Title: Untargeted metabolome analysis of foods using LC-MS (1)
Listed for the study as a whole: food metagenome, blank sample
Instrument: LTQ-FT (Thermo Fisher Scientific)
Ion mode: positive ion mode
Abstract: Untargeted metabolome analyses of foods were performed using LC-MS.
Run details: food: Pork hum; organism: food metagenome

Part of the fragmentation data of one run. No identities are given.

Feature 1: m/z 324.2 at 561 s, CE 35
(315.2,5)
(268.1,100)
(212.1,4)

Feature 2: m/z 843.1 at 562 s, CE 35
(791.4,33)
(705.7,39)
(603.5,42)
(483.6,25)
(369.8,100)

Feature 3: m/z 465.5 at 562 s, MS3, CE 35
(457.0,100)
(448.0,12)
(417.0,8)
(408.3,4)
(399.5,6)

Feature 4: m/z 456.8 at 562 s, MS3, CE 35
(448.1,100)
(442.9,6)
(434.3,11)
(430.4,6)
(426.3,4)
(425.3,6)
(408.1,6)
(399.3,12)
(381.9,9)
(370.8,5)
(362.0,11)
(352.1,5)
(327.9,5)

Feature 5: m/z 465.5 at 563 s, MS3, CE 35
(457.9,4)
(456.9,100)
(448.0,10)
(408.5,11)
(399.3,5)

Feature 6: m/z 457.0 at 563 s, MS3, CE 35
(448.9,30)
(448.0,100)
(439.0,23)
(434.4,28)
(428.6,7)
(425.4,8)
(414.1,15)
(409.0,8)
(399.7,30)
(397.1,14)
(395.7,8)
(383.3,9)
(374.0,10)
(370.9,39)
(342.6,9)
(334.7,8)
(306.6,14)
(299.4,12)
(297.3,5)
(284.3,7)
(239.2,7)

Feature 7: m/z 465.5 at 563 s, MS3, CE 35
(457.0,100)
(429.9,10)
(416.9,32)
(413.3,6)
(361.9,25)
(336.1,13)
(319.1,11)

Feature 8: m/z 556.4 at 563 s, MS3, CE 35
(547.3,26)
(539.1,65)
(513.5,4)
(499.0,8)
(495.5,12)
(493.8,17)
(457.5,34)
(456.8,100)
(450.1,10)
(448.1,15)
(354.6,8)
(200.3,6)

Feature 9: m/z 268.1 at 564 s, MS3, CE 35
(252.2,10)
(212.0,100)

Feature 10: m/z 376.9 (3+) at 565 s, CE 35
(508.0,6)
(465.5,100)
(457.0,46)
(365.4,22)
(359.7,8)
(200.0,6)
(183.0,4)

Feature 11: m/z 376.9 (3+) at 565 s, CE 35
(508.1,7)
(466.4,9)
(465.5,100)
(456.9,35)
(365.4,18)
(200.0,9)
(183.1,5)

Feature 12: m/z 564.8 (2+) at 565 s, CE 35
(930.6,15)
(929.5,46)
(913.5,9)
(912.5,23)
(704.6,8)
(576.2,4)
(556.9,25)
(556.3,83)
(548.0,18)
(547.3,11)
(528.1,5)
(508.8,8)
(507.9,22)
(499.2,11)
(470.5,12)
(466.0,33)
(465.4,100)
(457.5,8)
(456.8,36)
(200.0,5)
